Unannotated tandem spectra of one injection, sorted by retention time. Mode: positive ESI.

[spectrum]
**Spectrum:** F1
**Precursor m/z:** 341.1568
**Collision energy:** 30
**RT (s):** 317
         M/Z      rel_int
     53.9966          605
     97.0644          638
    193.0869          663
    248.8942          502
    341.1561         1000

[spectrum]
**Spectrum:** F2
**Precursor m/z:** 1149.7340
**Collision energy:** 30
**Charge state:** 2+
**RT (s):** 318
         M/Z      rel_int
    166.1588          275
    184.1694          420
    202.1074          250
    216.1228          473
    284.1865          117
    285.1809          315
    298.2007          255
    367.2600          139
    385.2687          200
    485.2850          130
    499.3036          139
    581.3777          102
    668.4432          106
    768.4672          102
    999.1346           99
   1043.1786           91
   1149.7365         1000
   1833.1296           99

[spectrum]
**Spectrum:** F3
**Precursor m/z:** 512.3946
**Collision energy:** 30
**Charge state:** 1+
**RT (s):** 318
         M/Z      rel_int
     60.9421          363
     61.9768          294
     80.8764          343
     88.1118          548
     89.0600          485
    133.0858         1000
    267.1911          315
    312.2893          896
    358.3561          343
    378.2551          290
    416.9805          327
    512.3976          646

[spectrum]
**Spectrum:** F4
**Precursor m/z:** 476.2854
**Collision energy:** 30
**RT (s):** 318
         M/Z      rel_int
     78.8453          782
     85.8907          704
     86.5741          740
     88.1120         1000
    185.5878          767
    400.1578          879

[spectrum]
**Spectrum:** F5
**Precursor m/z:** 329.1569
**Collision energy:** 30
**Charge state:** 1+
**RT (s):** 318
         M/Z      rel_int
     93.0390          785
    125.9284          717
    174.8766          856
    329.1558         1000

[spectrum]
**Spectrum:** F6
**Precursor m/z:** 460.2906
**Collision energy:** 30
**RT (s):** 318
         M/Z      rel_int
     59.0604          332
     88.1121          781
    119.0856         1000
    120.9122          331
    184.0469          388
    202.1080          579
    278.8037          397
    320.9552          348
    364.4060          394
    440.6521          380

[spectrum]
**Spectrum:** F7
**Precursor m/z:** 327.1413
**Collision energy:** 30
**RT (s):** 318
         M/Z      rel_int
     56.4401          833
     62.1127          764
     69.1712         1000
     81.1376          801
     92.0663          729
     95.4819          869
    108.5086          709
    145.1063          748
    217.4039          777

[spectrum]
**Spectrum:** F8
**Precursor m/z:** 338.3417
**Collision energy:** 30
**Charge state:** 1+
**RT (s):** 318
         M/Z      rel_int
     67.0836          137
    256.2621          627
    272.2379          145
    338.3437         1000

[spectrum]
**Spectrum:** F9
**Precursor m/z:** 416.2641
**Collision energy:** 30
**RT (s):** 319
         M/Z      rel_int
     88.1123          120
    102.1280           53
    132.1016         1000
    311.2948          751

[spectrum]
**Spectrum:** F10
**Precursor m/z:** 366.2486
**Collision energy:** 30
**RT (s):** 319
         M/Z      rel_int
     50.8756          967
     55.3008          905
     79.3147          926
    268.5580         1000

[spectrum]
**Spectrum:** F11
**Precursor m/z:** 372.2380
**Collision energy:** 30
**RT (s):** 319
         M/Z      rel_int
     88.1117         1000
    111.0441          503
    129.0547          674
    130.0582          405
    256.1365          371

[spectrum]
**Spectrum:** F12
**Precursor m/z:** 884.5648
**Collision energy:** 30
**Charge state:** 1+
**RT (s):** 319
         M/Z      rel_int
    125.0003           23
    184.0732         1000
    766.4986           23

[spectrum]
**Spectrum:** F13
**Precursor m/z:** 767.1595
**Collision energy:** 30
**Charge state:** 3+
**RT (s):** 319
         M/Z      rel_int
    184.0732         1000
    184.1694          137
    202.1077          168
    216.1229          246
    284.1865           91
    284.6829           51
    285.1826           83
    298.2030           53
    325.7236           71
    476.8220           60
    485.2850           66
    517.3572           57
    533.3353           83
    695.4573           61
    695.7903           91
    767.1604          659
   1001.1387           54
   1001.6322           75

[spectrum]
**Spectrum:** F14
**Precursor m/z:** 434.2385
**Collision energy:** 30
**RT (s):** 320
         M/Z      rel_int
     59.0604          381
     88.1119         1000
    144.1861          357
    164.9220          343
    206.1853          350

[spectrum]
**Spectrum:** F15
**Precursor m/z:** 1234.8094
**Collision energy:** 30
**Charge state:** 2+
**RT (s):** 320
         M/Z      rel_int
    184.1692          423
    202.1077          110
    285.1825          123
    385.2717          142
    467.3463           63
    568.3600           52
    668.4492           58
    801.0374           64
   1083.7161           84
   1084.2189          100
   1084.7108           61
   1184.7642           63
   1234.8141         1000
   1719.1150           50
   2001.2883           75
   2002.2682           79
   2285.4792           56
   2286.4468           64

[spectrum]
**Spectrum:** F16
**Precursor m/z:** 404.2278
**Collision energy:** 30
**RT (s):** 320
         M/Z      rel_int
     69.3842          305
     73.8351          309
     88.1120         1000
     97.0645          441
    100.4257          303
    167.3293          397
    275.3470          329

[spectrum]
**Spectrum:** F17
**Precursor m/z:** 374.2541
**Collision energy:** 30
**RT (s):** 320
         M/Z      rel_int
     59.0604          701
     74.0965          799
     88.1119         1000
    163.0393          440
    169.0859          468
    266.1727          440
    374.2487          797

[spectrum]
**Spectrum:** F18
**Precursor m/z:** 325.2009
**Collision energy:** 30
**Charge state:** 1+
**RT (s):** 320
         M/Z      rel_int
     56.3148          938
     59.0426         1000

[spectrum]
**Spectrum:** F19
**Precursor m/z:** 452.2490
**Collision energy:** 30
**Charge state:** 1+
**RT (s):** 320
         M/Z      rel_int
     53.9314          627
     60.0807          822
     89.0596          825
    161.8581          812
    236.1071          674
    239.1477         1000
    288.6920          714

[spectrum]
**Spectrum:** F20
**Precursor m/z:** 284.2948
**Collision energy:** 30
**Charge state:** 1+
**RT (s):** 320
         M/Z      rel_int
     64.8384          130
     73.4247          126
    100.4004          130
    111.2867          130
    117.3940          120
    134.6477          134
    153.0564          118
    158.5356          136
    252.2788          140
    284.2940         1000

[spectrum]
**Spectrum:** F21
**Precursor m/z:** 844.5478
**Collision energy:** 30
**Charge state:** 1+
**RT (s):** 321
         M/Z      rel_int
    125.0000           20
    184.0732         1000
    185.0766           30
    661.4752           26

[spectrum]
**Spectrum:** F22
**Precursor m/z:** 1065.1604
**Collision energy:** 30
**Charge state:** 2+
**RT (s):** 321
         M/Z      rel_int
    166.1586          225
    202.1078          278
    216.1229         1000
    285.1805          248
    298.2010          275
    391.7417          120
    485.2850          181
    499.3017          247
    581.3817          170
    675.4224          139
    782.4811          126
    858.0515          121
    958.0996          124
    958.6082          157
   1065.1722          650
   1066.6614          151
   1832.1401          150
   1833.1234          138

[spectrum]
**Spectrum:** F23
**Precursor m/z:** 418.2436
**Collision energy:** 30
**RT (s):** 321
         M/Z      rel_int
     56.0258          472
     64.0717          474
     68.9430          486
     74.0965          743
     88.1119         1000
    304.0390          458

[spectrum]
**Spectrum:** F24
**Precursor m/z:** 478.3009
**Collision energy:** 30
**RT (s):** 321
         M/Z      rel_int
     58.9293           25
     59.0603           50
     88.1119         1000
    169.0876           27
    302.3713           29

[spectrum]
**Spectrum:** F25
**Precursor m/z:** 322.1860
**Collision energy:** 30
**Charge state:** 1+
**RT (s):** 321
         M/Z      rel_int
     51.3065          860
     54.3871          932
    229.4356          976
    235.9290          938
    286.0951         1000

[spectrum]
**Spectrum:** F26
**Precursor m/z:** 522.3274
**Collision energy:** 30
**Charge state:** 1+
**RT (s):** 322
         M/Z      rel_int
     88.1119         1000
    111.0811          438
    112.1302          456
    112.9812          417
    126.1097          436

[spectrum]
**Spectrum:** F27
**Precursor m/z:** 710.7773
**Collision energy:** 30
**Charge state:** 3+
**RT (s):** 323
         M/Z      rel_int
    184.0729          258
    202.1071          299
    216.1228         1000
    284.1856          135
    285.1833          168
    298.2001          107
    325.7236          142
    432.7834          152
    485.2862          193
    533.3309          253
    533.8359          173
    567.3694          119
    639.4092          221
    710.7789          760
    916.5595          224
    917.0694          143
    982.5899          172
    983.5884          115

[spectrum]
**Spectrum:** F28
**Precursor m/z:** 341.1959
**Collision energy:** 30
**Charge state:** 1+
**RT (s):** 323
         M/Z      rel_int
     80.9969          848
     96.1346          799
    209.0793         1000

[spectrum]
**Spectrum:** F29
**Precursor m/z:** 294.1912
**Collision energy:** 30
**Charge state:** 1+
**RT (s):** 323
         M/Z      rel_int
    112.7538         1000

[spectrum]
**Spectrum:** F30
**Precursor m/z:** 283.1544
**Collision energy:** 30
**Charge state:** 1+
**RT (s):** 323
         M/Z      rel_int
     60.7875          796
     62.1019         1000
     67.0202          785
    148.6292          701
    267.5779          855
    283.1526          960

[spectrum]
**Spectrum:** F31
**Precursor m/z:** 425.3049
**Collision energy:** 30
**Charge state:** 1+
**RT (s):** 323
         M/Z      rel_int
    123.0422          455
    158.0673          544
    207.9461          393
    369.2400          537
    425.3080         1000

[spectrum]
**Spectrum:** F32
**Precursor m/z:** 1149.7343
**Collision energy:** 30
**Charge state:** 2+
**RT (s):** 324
         M/Z      rel_int
    166.1591          223
    184.1695          634
    202.1076          263
    216.1230          645
    285.1812          280
    298.2007          146
    367.2588          112
    385.2683          146
    485.2862          111
    499.3052          151
    568.3636           97
    581.3822           86
    768.4623           90
    901.0964           93
    958.6014           93
    999.6339          108
   1149.7375         1000
   2002.2876          100

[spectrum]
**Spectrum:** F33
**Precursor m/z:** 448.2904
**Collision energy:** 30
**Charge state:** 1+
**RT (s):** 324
         M/Z      rel_int
     57.7167          171
     59.0603          387
     71.7196          191
     88.1120         1000
     95.1778          172
     99.0445          188
    104.5741          163
    105.6904          198
    116.1639          203
    158.6534          176
    189.5967          193
    320.5331          206

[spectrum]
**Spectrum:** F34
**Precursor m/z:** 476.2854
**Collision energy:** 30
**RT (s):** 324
         M/Z      rel_int
     59.0606         1000
     88.1119          723
     97.0649          592
    432.6945          660

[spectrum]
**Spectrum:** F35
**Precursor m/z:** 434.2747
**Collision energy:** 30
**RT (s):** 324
         M/Z      rel_int
     88.1120         1000
    101.0603          414
    138.1395          446
    149.0236          818
    358.2092          418

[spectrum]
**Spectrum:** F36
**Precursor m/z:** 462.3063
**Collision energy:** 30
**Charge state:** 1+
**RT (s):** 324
         M/Z      rel_int
     76.0999          438
     88.1119         1000
    102.1280          532
    123.0810          481
    148.0305          439

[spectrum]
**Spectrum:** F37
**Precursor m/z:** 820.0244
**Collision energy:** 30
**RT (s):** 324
         M/Z      rel_int
     86.0962           41
    102.0910           35
    166.1589           21
    184.0732         1000
    801.0345           23
    801.5364           33

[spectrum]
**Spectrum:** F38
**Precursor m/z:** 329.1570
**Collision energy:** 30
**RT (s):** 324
         M/Z      rel_int
    154.4730          872
    162.0221          848
    221.0704          832
    329.1595         1000

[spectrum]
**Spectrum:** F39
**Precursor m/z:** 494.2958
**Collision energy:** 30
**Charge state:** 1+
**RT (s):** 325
         M/Z      rel_int
     53.9650          611
     62.8167          610
     78.6771          656
    102.1276         1000
    123.1174          721
    123.5318          597
    133.4042          744
    148.4373          726
    315.5637          626

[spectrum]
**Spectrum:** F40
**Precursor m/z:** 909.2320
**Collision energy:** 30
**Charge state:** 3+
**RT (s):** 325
         M/Z      rel_int
    202.1083          488
    216.1232          375
    284.6823          147
    285.1823          291
    298.2025          226
    809.1741          223
    909.2408         1000
   2269.2178          221

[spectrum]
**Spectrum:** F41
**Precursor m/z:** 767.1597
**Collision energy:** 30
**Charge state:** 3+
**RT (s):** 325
         M/Z      rel_int
    166.1587           93
    184.0732          464
    184.1694          181
    202.1071          191
    216.1228          321
    284.1862           89
    285.1820          125
    325.7236           83
    426.2740           90
    476.3163          113
    485.2832          110
    533.3332           91
    695.4540          126
    695.7848          134
    767.1600         1000
    868.5534           82
   1001.6390           81
   1151.7253           86

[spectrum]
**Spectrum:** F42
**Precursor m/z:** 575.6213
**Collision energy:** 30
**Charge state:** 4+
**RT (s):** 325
         M/Z      rel_int
    202.1077          345
    216.1232          271
    284.1855          171
    284.6839          136
    285.1848          221
    325.7233          143
    334.7286          226
    391.7443          217
    392.2467          159
    426.2732          104
    476.3167          127
    485.2845          201
    522.0901          150
    522.3399          135
    567.3649          115
    575.6177         1000
    585.3751          147
    717.9581          135

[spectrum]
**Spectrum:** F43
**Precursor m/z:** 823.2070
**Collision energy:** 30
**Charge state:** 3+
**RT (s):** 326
         M/Z      rel_int
    184.0732         1000
    184.1687           44
    185.0765           81
    186.0775           21
    202.1073           22
    285.1823           21
    375.7651           24
    517.3528           20
    617.9048           30
    722.8086           24
    723.1414           31
    804.5554           34
    823.2146          139
   1151.7278           23

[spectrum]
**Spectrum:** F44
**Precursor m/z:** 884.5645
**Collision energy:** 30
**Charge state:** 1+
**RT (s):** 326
         M/Z      rel_int
    184.0731         1000
    195.0029           46
    607.2859           45
    696.8189           31

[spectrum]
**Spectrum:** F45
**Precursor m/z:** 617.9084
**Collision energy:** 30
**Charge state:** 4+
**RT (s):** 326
         M/Z      rel_int
    184.0729          195
    184.1705          114
    202.1075          182
    223.7285           88
    334.7268          288
    367.8497          101
    476.3177          180
    485.2895          135
    506.6653          164
    506.9999          195
    585.3796          137
    592.8893          171
    604.1518           92
    617.9073         1000
    718.4652          123
    859.5460          139
    868.5554          216
   2331.7600          117

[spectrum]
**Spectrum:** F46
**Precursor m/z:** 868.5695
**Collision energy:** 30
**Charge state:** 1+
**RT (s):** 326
         M/Z      rel_int
    121.1140           25
    184.0732         1000
    185.0774           29
    409.4765           27
    472.0804           28
    685.4789           80
    809.4819           29

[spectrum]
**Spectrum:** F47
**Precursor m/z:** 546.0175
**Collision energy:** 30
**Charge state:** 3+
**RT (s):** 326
         M/Z      rel_int
    202.1080          511
    334.7265          616
    431.0847          537
    534.0284         1000
    717.9683          671
    718.4568          475
    845.4202          442
   1281.6755          527
   1315.7402          414

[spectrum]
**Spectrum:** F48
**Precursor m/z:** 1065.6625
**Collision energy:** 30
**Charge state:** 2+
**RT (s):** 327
         M/Z      rel_int
    166.1588          220
    202.1072          229
    216.1227          877
    285.1806          223
    298.2010          279
    391.7430           96
    485.2872          124
    499.3009          169
    533.3318          101
    581.3779          122
    674.9230          100
    782.4841           97
    817.0114           94
    858.0555           92
    958.6034           96
   1065.6615         1000
   1832.1189          113
   1833.1249          152

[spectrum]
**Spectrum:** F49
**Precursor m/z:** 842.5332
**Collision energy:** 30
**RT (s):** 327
         M/Z      rel_int
    124.9999           29
    184.0731         1000
    185.0767           73
    659.4627          175
    660.4656           29
    783.4637           37
    842.5405           29

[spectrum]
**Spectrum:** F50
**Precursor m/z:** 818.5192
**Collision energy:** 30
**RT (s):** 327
         M/Z      rel_int
     86.0963           43
    102.0916           55
    120.0572           35
    123.1173           31
    124.9999           28
    166.1593           31
    184.0521           40
    184.0732         1000
    185.0770           58
    186.0766           23
    202.1087           36
    635.4603          121
    687.7485           23
    800.5372           66
    801.0366           76

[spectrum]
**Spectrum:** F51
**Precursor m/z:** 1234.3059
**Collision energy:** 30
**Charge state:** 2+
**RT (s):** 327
         M/Z      rel_int
    184.1694          776
    185.1740          149
    202.1080          152
    285.1835          210
    302.1938          117
    385.2700          139
    467.3449          154
    485.2886          125
    493.4925          117
    901.5795          190
    942.6283          127
   1043.1807          202
   1043.6930          125
   1084.2275          206
   1234.3107         1000
   1235.8077          312
   1719.0796          114
   2285.4336          159

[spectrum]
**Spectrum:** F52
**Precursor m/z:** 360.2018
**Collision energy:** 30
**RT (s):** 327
         M/Z      rel_int
     88.1119         1000
    141.1672          471
    222.8039          445
    327.9969          474

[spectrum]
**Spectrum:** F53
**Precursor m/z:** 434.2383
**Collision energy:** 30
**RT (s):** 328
         M/Z      rel_int
     74.0965          450
     88.1121         1000
    135.8446          448
    149.0233          818
    239.0950          395

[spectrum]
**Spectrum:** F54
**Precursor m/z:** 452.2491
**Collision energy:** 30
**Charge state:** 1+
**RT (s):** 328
         M/Z      rel_int
     53.5473          513
     77.7486          504
     89.0598         1000
    107.4997          579
    126.5332          685
    133.0869          696

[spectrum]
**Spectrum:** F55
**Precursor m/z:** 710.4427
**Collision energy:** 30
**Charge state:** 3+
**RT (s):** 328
         M/Z      rel_int
    202.1071          377
    216.1229         1000
    284.1852          195
    284.6835          178
    285.1832          242
    325.7224          203
    391.7447          166
    432.7811          208
    485.2852          213
    533.3317          307
    533.8369          192
    639.0685          266
    639.4022          396
    639.7365          204
    710.4438          683
    916.5637          190
    917.0622          196
    982.5853          295

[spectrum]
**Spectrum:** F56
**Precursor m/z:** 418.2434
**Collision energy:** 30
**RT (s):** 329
         M/Z      rel_int
     64.6726          507
     66.9855          514
     88.1119         1000
    332.8435          525

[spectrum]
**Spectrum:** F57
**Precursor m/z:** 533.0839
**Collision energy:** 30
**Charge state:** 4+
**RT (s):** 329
         M/Z      rel_int
    202.1076          500
    216.1236          999
    284.6828         1000
    285.1833          280
    314.8723          246
    391.7433          563
    450.2832          433
    450.6177          359
    479.5546          674
    479.8023          539
    485.2910          675
    533.0862          567
    633.3829          266
    700.4152          264
    826.9896          242
    871.0718          241
    968.5765          275
   1178.5863          231

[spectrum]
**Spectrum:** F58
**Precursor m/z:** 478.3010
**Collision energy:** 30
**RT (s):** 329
         M/Z      rel_int
     88.1119         1000
     88.6660           22
     97.0648           22
    106.2212           23
    179.5349           24
    250.5086           23
    471.7211           27

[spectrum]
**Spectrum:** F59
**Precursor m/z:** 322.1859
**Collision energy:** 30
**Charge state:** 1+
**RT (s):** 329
         M/Z      rel_int
     58.7176          779
     72.8448          785
    113.7636          825
    114.9440          795
    122.9527          846
    310.0542         1000

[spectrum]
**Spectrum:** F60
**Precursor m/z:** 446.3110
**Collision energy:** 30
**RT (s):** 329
         M/Z      rel_int
     59.0605          308
     88.1121         1000
    101.0596          340
    105.9851          291
    140.8648          339

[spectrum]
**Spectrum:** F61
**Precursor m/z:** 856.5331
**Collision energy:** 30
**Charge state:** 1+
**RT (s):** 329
         M/Z      rel_int
    184.0731         1000
    185.0763           30
    606.3818           32

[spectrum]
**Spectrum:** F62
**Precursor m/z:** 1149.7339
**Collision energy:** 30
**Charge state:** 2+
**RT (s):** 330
         M/Z      rel_int
    166.1596          326
    184.1697          684
    202.1078          197
    216.1236          377
    284.1860          153
    285.1825          488
    298.2021          313
    367.2571          210
    485.2848          149
    499.3016          207
    768.4630          141
    958.6178          200
   1043.1798          194
   1100.1926          190
   1149.7473         1000
   1151.2451          202
   1548.9326          160
   2116.3264          153

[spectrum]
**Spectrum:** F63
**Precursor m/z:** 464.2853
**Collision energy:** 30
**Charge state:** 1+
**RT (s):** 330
         M/Z      rel_int
     74.0963         1000
     90.0900          146
    115.0494          151
    269.7743          142
    421.8954          160

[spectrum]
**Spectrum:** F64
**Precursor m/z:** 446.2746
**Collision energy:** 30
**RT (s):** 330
         M/Z      rel_int
     88.1122         1000
     99.0437          437
    102.1273          512
    118.0317          432
    126.1266          449
    142.0353          429

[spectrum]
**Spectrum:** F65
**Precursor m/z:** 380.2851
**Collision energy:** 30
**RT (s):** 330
         M/Z      rel_int
     97.0644          475
     98.9553          329
     99.0436          417
     99.9456          316
    186.0998          358
    380.2838         1000

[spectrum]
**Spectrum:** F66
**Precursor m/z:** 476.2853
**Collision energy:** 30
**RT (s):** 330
         M/Z      rel_int
     59.0604         1000
     88.1120          778
    110.2192          352
    154.9363          502
    194.5896          427

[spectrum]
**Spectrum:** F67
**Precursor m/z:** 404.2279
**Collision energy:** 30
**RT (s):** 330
         M/Z      rel_int
     88.1120         1000
     97.0654          390
    115.9178          345
    173.0356          361

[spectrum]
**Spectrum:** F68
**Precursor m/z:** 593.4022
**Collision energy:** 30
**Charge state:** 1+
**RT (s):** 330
         M/Z      rel_int
     88.1115          103
    184.0730          107
    221.0309           74
    423.9482           80
    593.4023         1000

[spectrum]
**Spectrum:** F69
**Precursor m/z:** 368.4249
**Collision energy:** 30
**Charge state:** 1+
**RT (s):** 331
         M/Z      rel_int
     55.0543          107
    176.2762          106
    358.8098          108
    368.4241         1000

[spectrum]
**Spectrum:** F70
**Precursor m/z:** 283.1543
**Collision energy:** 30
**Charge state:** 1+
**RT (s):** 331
         M/Z      rel_int
     68.7668          697
     73.4167          877
    137.0954          873
    154.5468          732
    209.0778         1000

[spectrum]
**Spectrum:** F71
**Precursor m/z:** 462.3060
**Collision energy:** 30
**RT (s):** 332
         M/Z      rel_int
     88.0201          420
     88.1120         1000
     97.0641          688
    247.1222          463
    454.0365          488

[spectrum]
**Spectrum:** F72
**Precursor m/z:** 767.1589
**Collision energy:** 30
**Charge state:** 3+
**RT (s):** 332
         M/Z      rel_int
    184.0730         1000
    195.4908           59
    216.1216           70
    224.9114           53
    225.4021           52
    375.7653           61
    464.2848           79
    587.8991           65
    695.4552           73
    767.1619          278
    938.5100           63
   1705.1405           75
   2269.7578           60

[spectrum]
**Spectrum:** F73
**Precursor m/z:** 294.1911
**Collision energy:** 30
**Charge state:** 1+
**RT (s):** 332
         M/Z      rel_int
     55.6297          809
     68.6691          777
     82.1216          951
     92.6695          765
    116.6824          802
    130.7217         1000
    152.3631          771
    267.4539          803

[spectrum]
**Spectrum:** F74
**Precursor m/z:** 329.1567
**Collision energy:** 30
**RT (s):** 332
         M/Z      rel_int
     56.4507          804
     58.7958          675
     66.5937          673
     73.1949          688
     80.3405          664
     88.1122         1000
    100.8016          655
    127.0445          625
    164.6762          632
    231.3298          647
    329.1583          773

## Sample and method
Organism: Caenorhabditis elegans
Instrument: Thermo Orbitrap ID-X Tribrid
This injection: material: whole worms (day 1 adults); genotype: osm-8(dr170) ptr-23(dr180) double mutant; method: positive mode lipidomics, C18; medium: NGM plates with OP50, 51 mM NaCl; time: day 1 adult; chromatography: Reversed phase; Thermo Accucore Vanquish C18+ UHPLC (100 x 2.1mm, 1.5um)
Project: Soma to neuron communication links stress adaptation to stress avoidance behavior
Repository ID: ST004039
